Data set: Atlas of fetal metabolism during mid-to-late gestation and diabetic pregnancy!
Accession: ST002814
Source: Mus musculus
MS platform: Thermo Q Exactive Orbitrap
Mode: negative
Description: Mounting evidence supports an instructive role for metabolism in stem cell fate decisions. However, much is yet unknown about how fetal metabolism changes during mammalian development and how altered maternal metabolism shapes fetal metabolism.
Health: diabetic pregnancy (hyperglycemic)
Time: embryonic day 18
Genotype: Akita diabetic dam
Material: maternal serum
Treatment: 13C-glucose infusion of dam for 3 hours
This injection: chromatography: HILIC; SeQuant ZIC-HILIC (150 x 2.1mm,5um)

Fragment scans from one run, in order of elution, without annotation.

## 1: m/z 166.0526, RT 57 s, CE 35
mzs: [68.994, 79.956, 79.976, 80.963, 122.966, 140.976, 166.053]
intensities: [5, 37, 1, 3, 2, 1, 100]

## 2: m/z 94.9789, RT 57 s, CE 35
mzs: [76.968, 94.979]
intensities: [100, 74]

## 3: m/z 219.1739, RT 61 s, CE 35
mzs: [219.087, 219.115, 219.174, 219.211, 219.216, 219.250, 219.272]
intensities: [1, 1, 100, 1, 1, 1, 1]

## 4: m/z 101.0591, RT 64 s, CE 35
mzs: [52.909, 56.994, 60.992, 61.987, 73.028, 99.041, 99.093, 101.059]
intensities: [1, 93, 51, 8, 3, 3, 1, 100]

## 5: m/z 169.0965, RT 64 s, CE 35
mzs: [57.948, 71.012, 121.094, 125.095, 126.054, 126.091, 169.097]
intensities: [2, 6, 2, 7, 3, 3, 100]

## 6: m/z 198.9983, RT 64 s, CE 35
mzs: [58.992, 68.994, 103.890, 128.959, 128.995, 129.036, 130.991, 146.986, 180.943, 181.135]
intensities: [23, 27, 1, 1, 100, 1, 2, 15, 4, 1]

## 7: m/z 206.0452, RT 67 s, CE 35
mzs: [79.956, 165.995, 166.022, 166.053, 166.103, 166.115, 188.938]
intensities: [8, 2, 1, 100, 1, 1, 1]

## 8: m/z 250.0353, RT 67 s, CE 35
mzs: [79.956, 137.022, 165.994, 166.032, 166.053]
intensities: [2, 1, 1, 1, 100]

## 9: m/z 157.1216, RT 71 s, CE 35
mzs: [62.945, 105.880, 113.059, 119.075, 157.122]
intensities: [2, 3, 11, 2, 100]

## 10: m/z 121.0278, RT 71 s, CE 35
mzs: [58.973, 79.956, 83.048, 93.033, 94.991, 106.136, 121.028]
intensities: [5, 7, 7, 26, 9, 8, 100]

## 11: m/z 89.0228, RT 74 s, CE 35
mzs: [59.012, 63.804, 76.341, 77.445, 82.302, 89.023]
intensities: [3, 3, 3, 4, 4, 100]

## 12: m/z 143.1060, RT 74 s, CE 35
mzs: [55.075, 99.044, 104.053, 143.106]
intensities: [3, 10, 4, 100]

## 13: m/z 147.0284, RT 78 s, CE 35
mzs: [61.987, 85.028, 87.007, 141.897, 147.027]
intensities: [100, 34, 29, 23, 62]

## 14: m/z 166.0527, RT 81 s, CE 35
mzs: [68.994, 79.956, 79.976, 80.964, 122.965, 166.053]
intensities: [6, 33, 1, 3, 1, 100]

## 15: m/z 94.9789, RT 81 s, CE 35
mzs: [76.968, 77.968, 94.979]
intensities: [100, 1, 74]

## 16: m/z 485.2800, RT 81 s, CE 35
mzs: [53.918, 53.921, 469.248, 485.280]
intensities: [1, 5, 1, 100]

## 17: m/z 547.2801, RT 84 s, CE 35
mzs: [53.918, 53.921, 485.165, 485.280]
intensities: [1, 5, 1, 100]

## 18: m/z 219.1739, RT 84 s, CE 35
mzs: [219.076, 219.118, 219.131, 219.174, 219.219, 219.258]
intensities: [1, 1, 1, 100, 1, 1]

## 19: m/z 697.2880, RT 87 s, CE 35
mzs: [60.992, 78.957, 99.007, 297.125, 367.166]
intensities: [100, 3, 2, 4, 3]

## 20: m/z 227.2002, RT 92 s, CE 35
mzs: [227.099, 227.163, 227.200, 227.248, 227.289]
intensities: [1, 1, 100, 1, 1]

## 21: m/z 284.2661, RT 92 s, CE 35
mzs: [284.150, 284.200, 284.266, 284.318]
intensities: [1, 1, 100, 1]

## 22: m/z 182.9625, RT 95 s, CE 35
mzs: [72.682, 79.227, 91.242, 96.429, 112.959, 129.801, 134.213, 182.962]
intensities: [3, 3, 7, 2, 100, 3, 3, 5]

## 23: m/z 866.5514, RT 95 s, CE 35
mzs: [71.012, 78.957, 96.968, 99.007, 107.085, 122.983, 124.999, 133.100, 147.116, 152.994, 163.015, 168.042, 179.010, 181.025, 182.057, 224.068, 229.194, 255.187, 255.232, 283.242, 327.232, 437.265]
intensities: [1, 14, 1, 2, 1, 2, 16, 1, 1, 10, 2, 3, 3, 4, 1, 2, 1, 1, 100, 5, 6, 1]

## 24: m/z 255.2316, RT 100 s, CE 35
mzs: [255.124, 255.232, 255.289]
intensities: [1, 100, 1]

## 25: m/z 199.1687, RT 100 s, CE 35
mzs: [58.992, 68.994, 119.049, 128.995, 146.986, 199.169]
intensities: [2, 2, 2, 7, 1, 100]

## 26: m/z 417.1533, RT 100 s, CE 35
mzs: [91.054, 135.043, 135.085, 151.038]
intensities: [4, 100, 2, 1]

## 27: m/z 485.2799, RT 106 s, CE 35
mzs: [53.918, 53.921, 469.248, 485.280]
intensities: [1, 5, 1, 100]

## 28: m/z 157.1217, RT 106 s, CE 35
mzs: [157.074, 157.095, 157.122, 157.143, 157.176]
intensities: [1, 1, 100, 2, 1]

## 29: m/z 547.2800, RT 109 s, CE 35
mzs: [53.921, 485.164, 485.280]
intensities: [5, 1, 100]

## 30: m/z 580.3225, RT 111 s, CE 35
mzs: [78.957, 96.968, 110.984, 111.955, 122.984, 124.999, 136.999, 151.015, 152.994, 163.015, 171.005, 179.010, 180.017, 181.026, 199.036, 221.153, 238.084, 279.232, 293.247, 433.234, 459.250, 488.276]
intensities: [34, 6, 3, 3, 2, 17, 2, 2, 86, 3, 4, 4, 6, 3, 2, 3, 3, 100, 3, 5, 2, 3]

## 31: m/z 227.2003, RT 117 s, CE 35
mzs: [209.165, 227.200]
intensities: [4, 100]

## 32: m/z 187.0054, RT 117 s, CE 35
mzs: [59.012, 74.023, 79.956, 80.964, 107.018, 107.048, 107.074, 108.052, 125.095, 187.005]
intensities: [1, 3, 29, 7, 2, 100, 1, 2, 2, 60]

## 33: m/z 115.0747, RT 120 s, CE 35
mzs: [76.040, 78.079, 115.075]
intensities: [1, 1, 100]

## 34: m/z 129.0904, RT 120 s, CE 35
mzs: [58.992, 68.994, 77.025, 129.090]
intensities: [20, 16, 9, 100]

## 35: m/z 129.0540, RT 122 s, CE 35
mzs: [58.992, 68.994, 127.143, 129.054]
intensities: [27, 17, 12, 100]

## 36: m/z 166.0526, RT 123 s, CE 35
mzs: [57.033, 71.012, 81.033, 81.951, 81.959, 82.959, 107.007, 111.900, 118.006, 125.095, 130.826, 153.005]
intensities: [9, 11, 12, 100, 14, 8, 6, 9, 9, 28, 7, 54]

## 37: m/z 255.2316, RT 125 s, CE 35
mzs: [255.115, 255.174, 255.231, 255.333]
intensities: [1, 1, 100, 1]

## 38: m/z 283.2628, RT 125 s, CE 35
mzs: [135.044, 283.263]
intensities: [1, 100]

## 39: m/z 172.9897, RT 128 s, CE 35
mzs: [79.956, 93.007, 93.033, 93.055, 94.036, 172.990]
intensities: [15, 2, 100, 2, 4, 65]

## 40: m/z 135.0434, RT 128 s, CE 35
mzs: [78.966, 91.054, 92.057, 107.049, 108.020, 135.043]
intensities: [2, 54, 3, 2, 6, 100]

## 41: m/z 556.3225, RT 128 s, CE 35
mzs: [60.992, 78.957, 96.968, 110.984, 111.955, 122.984, 124.999, 136.999, 151.015, 152.994, 163.015, 167.010, 171.004, 179.010, 180.018, 238.084, 255.232, 363.229, 409.234, 419.254, 435.250, 464.275]
intensities: [1, 36, 6, 3, 5, 1, 23, 3, 3, 70, 4, 2, 3, 4, 9, 2, 100, 2, 7, 2, 3, 3]

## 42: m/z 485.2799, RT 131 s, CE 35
mzs: [53.918, 53.921, 469.251, 485.280]
intensities: [1, 5, 1, 100]

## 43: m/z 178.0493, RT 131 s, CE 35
mzs: [78.957, 79.956, 121.028, 132.044, 134.019, 134.059, 134.103, 135.063, 148.952, 148.999, 149.052, 178.049]
intensities: [16, 1, 1, 3, 2, 100, 1, 5, 1, 81, 1, 42]

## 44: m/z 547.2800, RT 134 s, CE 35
mzs: [53.918, 53.921, 485.280]
intensities: [1, 5, 100]

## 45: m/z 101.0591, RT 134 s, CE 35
mzs: [56.994, 60.992, 67.080, 73.028, 101.059]
intensities: [17, 10, 1, 1, 100]

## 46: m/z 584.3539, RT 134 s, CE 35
mzs: [78.957, 96.968, 110.984, 111.955, 122.983, 124.999, 136.999, 151.015, 152.994, 163.015, 167.010, 171.005, 179.010, 180.018, 182.058, 238.083, 283.263, 391.260, 437.265, 447.288, 463.282, 492.307]
intensities: [37, 6, 4, 5, 1, 24, 3, 2, 69, 4, 2, 2, 4, 9, 1, 3, 100, 1, 6, 2, 2, 3]

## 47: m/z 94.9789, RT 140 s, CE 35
mzs: [76.968, 94.979]
intensities: [100, 76]

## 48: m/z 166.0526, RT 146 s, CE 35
mzs: [68.994, 74.041, 80.049, 81.951, 81.960, 82.959, 113.861, 124.038, 125.058, 125.095, 153.005]
intensities: [10, 8, 68, 100, 22, 9, 9, 27, 13, 11, 33]

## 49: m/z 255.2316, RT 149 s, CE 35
mzs: [255.117, 255.188, 255.232, 255.287]
intensities: [1, 1, 100, 1]

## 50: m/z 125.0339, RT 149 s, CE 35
mzs: [51.045, 51.048, 60.911, 68.941, 76.990, 81.033, 117.930, 125.034]
intensities: [2, 2, 2, 2, 3, 6, 3, 100]

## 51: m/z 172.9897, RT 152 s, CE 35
mzs: [79.956, 93.033, 93.056, 94.028, 94.036, 154.945, 172.990]
intensities: [14, 100, 2, 1, 4, 1, 64]

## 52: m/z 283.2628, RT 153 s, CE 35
mzs: [283.130, 283.195, 283.263, 283.316]
intensities: [1, 1, 100, 1]

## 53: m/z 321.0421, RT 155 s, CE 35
mzs: [62.938, 63.090, 79.956, 80.963, 117.096, 121.027, 134.084, 146.147, 151.048, 211.260, 242.089, 279.232]
intensities: [21, 18, 45, 100, 22, 56, 22, 23, 24, 25, 86, 30]

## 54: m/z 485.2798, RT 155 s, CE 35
mzs: [53.918, 53.921, 469.246, 485.280]
intensities: [1, 5, 1, 100]

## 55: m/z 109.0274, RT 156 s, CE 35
mzs: [50.076, 50.122, 57.773, 66.070, 75.656]
intensities: [83, 85, 100, 89, 92]

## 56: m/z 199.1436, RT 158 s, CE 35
mzs: [58.028, 58.992, 68.994, 79.956, 99.007, 119.048, 120.052, 128.995, 135.043, 139.111, 141.024, 146.985, 163.123, 181.133, 181.197, 182.136, 199.145]
intensities: [1, 5, 6, 3, 2, 46, 3, 24, 1, 1, 1, 4, 1, 100, 1, 4, 3]

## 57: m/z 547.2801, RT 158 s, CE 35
mzs: [53.918, 53.921, 485.165, 485.280]
intensities: [1, 5, 1, 100]

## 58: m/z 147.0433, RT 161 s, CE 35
mzs: [56.040, 59.012, 71.049, 72.992, 76.951, 82.945, 83.049, 85.028, 87.007, 87.044, 119.048, 147.044]
intensities: [22, 58, 52, 36, 79, 35, 33, 61, 39, 37, 34, 100]

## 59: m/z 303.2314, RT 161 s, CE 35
mzs: [56.962, 61.987, 99.096, 104.012, 259.145, 303.230]
intensities: [40, 55, 43, 38, 84, 100]

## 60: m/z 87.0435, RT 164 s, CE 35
mzs: [57.033, 87.043]
intensities: [1, 100]
